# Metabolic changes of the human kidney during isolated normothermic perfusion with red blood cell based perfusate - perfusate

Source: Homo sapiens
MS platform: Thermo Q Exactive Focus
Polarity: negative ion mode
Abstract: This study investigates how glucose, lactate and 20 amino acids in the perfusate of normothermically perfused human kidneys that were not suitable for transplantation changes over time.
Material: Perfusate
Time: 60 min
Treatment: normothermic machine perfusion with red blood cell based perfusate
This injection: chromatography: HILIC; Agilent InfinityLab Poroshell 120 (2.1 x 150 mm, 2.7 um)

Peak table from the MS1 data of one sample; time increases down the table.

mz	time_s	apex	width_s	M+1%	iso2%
225.111	124	2.0e5	4	12	-
167.836	124	7.2e4	4	-	-
221.155	124	6.8e4	3	-	-
155.866	124	6.3e4	8	-	-
116.010	124	5.8e4	51	-	-
178.844	124	5.7e4	5	-	-
227.129	124	3.8e4	23	-	-
229.145	124	3.1e4	9	-	-
357.175	124	3.1e4	3	-	-
153.868	124	9.2e4	11	-	-
138.875	124	9.0e4	9	-	-
447.348	124	4.7e4	4	-	-
208.790	124	4.5e4	6	-	-
319.152	124	4.3e4	31	-	-
243.197	124	4.0e4	4	-	-
449.364	124	3.7e4	6	-	-
150.112	124	3.1e4	11	-	-
169.834	125	1.1e5	16	-	-
138.890	125	1.0e5	12	-	-
167.108	125	7.8e4	5	-	-
433.087	125	7.5e4	6	-	-
127.001	125	6.1e4	11	-	-
178.815	125	4.6e4	5	-	-
134.853	125	3.9e4	10	-	-
187.051	125	3.7e4	20	-	-
333.132	125	3.7e4	15	-	-
445.332	125	3.4e4	5	-	-
164.035	125	3.2e4	7	-	-
411.119	125	3.2e4	4	-	-
595.494	125	1.5e5	6	37	-
183.102	125	4.4e4	10	-	-
575.467	125	3.6e4	6	-	-
159.158	125	8.4e4	3	-	-
246.117	125	7.5e4	4	-	-
435.085	125	6.8e4	6	-	-
236.799	125	4.5e4	9	-	-
143.063	126	1.0e5	3	-	-
593.478	126	8.6e4	6	41	-
213.149	126	6.6e4	9	-	-
235.120	126	5.2e4	17	-	-
127.076	126	3.3e4	19	-	-
244.138	126	1.4e5	4	16	-
210.088	126	1.2e5	40	-	-
417.160	126	5.0e4	11	-	-
134.936	126	3.8e4	10	-	-
221.082	126	1.9e5	4	16	-
171.832	126	5.9e4	13	-	-
215.165	126	5.4e4	6	-	-
319.213	126	5.2e4	12	-	-
125.900	126	4.0e4	10	-	-
359.064	126	3.4e4	8	-	-
231.803	126	3.3e4	10	-	-
280.114	126	3.2e4	3	-	-
327.198	126	3.2e4	9	-	-
111.020	127	1.7e5	41	-	-
230.801	127	4.4e4	11	-	-
176.058	127	3.6e4	6	-	-
113.097	127	1.6e5	25	-	-
539.432	127	3.7e4	6	-	-
228.804	127	3.2e4	10	-	-
139.113	127	3.1e4	13	-	-
135.045	127	3.3e4	12	-	-
256.192	127	3.2e4	9	-	-
173.118	128	6.2e4	36	-	-
134.080	128	3.0e4	48	-	-
167.837	129	6.2e4	10	-	-
346.169	129	5.1e4	6	-	-
131.061	129	4.0e4	84	-	-
165.092	129	3.3e4	9	-	-
196.903	130	8.8e4	19	-	-
201.113	130	7.7e4	13	-	-
234.803	130	4.1e4	12	-	-
163.077	130	3.6e4	23	-	-
192.078	130	3.6e4	33	-	-
420.158	130	4.5e4	16	-	-
259.028	130	8.3e4	18	-	-
192.911	131	1.1e5	32	-	-
159.156	131	1.0e5	9	-	-
316.890	131	1.2e5	30	-	-
232.801	131	3.0e4	5	-	-
159.158	133	7.5e4	3	-	-
396.113	133	5.1e4	17	-	-
162.934	133	3.6e4	8	-	-
315.894	133	3.3e4	24	-	-
125.900	133	3.2e4	7	-	-
159.049	134	9.6e4	9	-	-
70.946	134	2.7e5	8	-	-
223.111	134	6.0e4	10	-	-
74.033	134	3.4e4	132	-	-
185.118	135	3.0e5	20	11	-
116.080	136	5.0e4	20	-	-
162.934	137	3.6e4	5	-	-
159.076	138	6.5e4	5	-	-
158.091	139	4.5e4	26	-	-
183.934	139	3.5e4	23	-	-
204.976	139	3.3e4	12	-	-
136.899	139	5.1e4	4	-	-
168.999	139	5.8e4	16	-	-
279.960	145	3.1e4	38	-	-
136.863	145	1.4e5	77	-	-
159.049	145	8.2e4	4	-	-
162.934	147	3.2e4	22	-	-
159.158	148	7.3e4	10	-	-
277.086	148	3.4e4	22	-	-
392.137	149	1.2e5	29	-	-
343.025	149	7.5e4	21	-	-
242.176	150	1.7e5	27	-	-
159.156	150	8.6e4	8	-	-
159.050	151	8.7e4	2	-	-
177.128	156	1.1e5	32	-	-
198.080	156	4.5e4	23	-	-
188.075	157	3.4e4	25	-	-
356.169	158	3.0e4	21	-	-
179.035	159	4.5e4	25	-	-
278.153	160	6.2e4	27	-	-
159.155	161	1.1e5	4	-	-
159.047	161	8.9e4	6	-	-
293.054	162	6.1e4	18	-	-
249.063	163	4.3e4	15	-	-
329.190	163	6.7e4	12	-	-
315.041	164	3.1e4	49	-	-
302.066	166	3.8e4	43	-	-
88.012	168	8.0e4	35	-	-
162.933	168	3.2e4	3	-	-
159.050	169	3.6e4	6	-	-
159.157	170	4.5e4	3	-	-
279.056	170	3.1e4	18	-	-
90.019	172	1.0e5	35	-	-
162.934	172	3.3e4	10	-	-
216.961	173	5.8e4	20	-	-
151.061	174	1.3e5	28	-	-
124.991	174	2.7e5	32	-	-
280.042	176	5.5e4	22	-	-
230.990	179	7.1e4	20	-	-
232.987	179	3.1e4	23	-	-
174.059	180	1.1e5	46	-	-
281.036	181	1.7e5	23	12	-
313.134	181	6.7e4	28	-	-
349.110	182	3.1e5	27	16	38
182.857	182	4.1e4	88	-	-
145.087	184	4.2e4	65	-	-
141.011	185	3.2e4	3	-	-
209.934	186	5.6e4	49	-	-
152.023	187	1.2e5	24	-	-
221.030	187	3.4e4	48	-	-
187.003	188	2.3e5	26	-	-
177.860	188	8.5e4	91	-	-
135.074	188	5.4e4	6	-	-
134.990	189	4.8e4	3	-	-
333.915	189	3.3e4	37	-	-
202.928	190	5.0e4	91	-	-
195.052	191	3.2e4	27	-	-
838.998	191	3.2e4	7	-	-
198.027	191	4.4e4	24	-	-
85.066	191	3.4e4	17	-	-
277.014	192	1.6e5	26	-	-
200.931	192	9.8e4	92	-	-
189.000	192	8.1e4	25	-	-
134.989	192	6.2e4	21	-	-
182.032	192	3.2e4	29	-	-
279.011	193	1.5e5	27	-	-
180.859	193	1.3e5	91	-	-
92.025	193	3.0e5	26	-	-
276.931	193	8.4e4	36	-	-
182.861	193	5.4e4	85	-	-
324.944	193	4.5e4	48	-	-
517.989	193	3.0e4	27	-	-
165.055	194	2.7e5	30	-	-
210.931	194	2.2e5	53	-	-
312.908	194	1.4e5	35	-	-
174.861	194	7.8e4	88	-	-
281.008	194	5.4e4	26	-	-
214.022	194	4.5e4	24	-	-
498.324	194	3.4e4	27	-	-
172.005	194	8.9e4	26	-	-
222.080	194	6.7e4	58	-	-
176.859	194	5.6e4	91	-	-
136.028	194	2.5e5	28	-	-
226.004	195	4.1e4	41	-	-
197.958	195	9.6e4	41	-	-
178.859	196	8.1e4	90	-	-
192.990	196	3.1e4	26	-	-
331.918	196	1.0e5	29	-	-
328.484	196	9.1e4	29	-	-
332.915	198	1.6e5	42	-	-
299.985	198	5.8e4	31	-	-
91.967	199	1.3e5	36	-	-
96.988	199	3.7e4	14	-	-
94.990	200	1.1e5	42	-	-
281.054	200	1.6e5	27	-	-
99.925	200	3.8e4	67	-	-
837.335	200	3.4e4	23	-	-
106.923	201	2.7e5	36	-	-
127.943	201	1.5e5	36	-	-
248.979	201	1.2e5	30	-	-
462.989	201	1.1e5	31	-	-
460.992	201	1.1e5	21	-	-
464.986	201	1.0e5	28	-	-
246.982	201	9.2e4	25	-	-
303.979	201	8.4e4	26	-	-
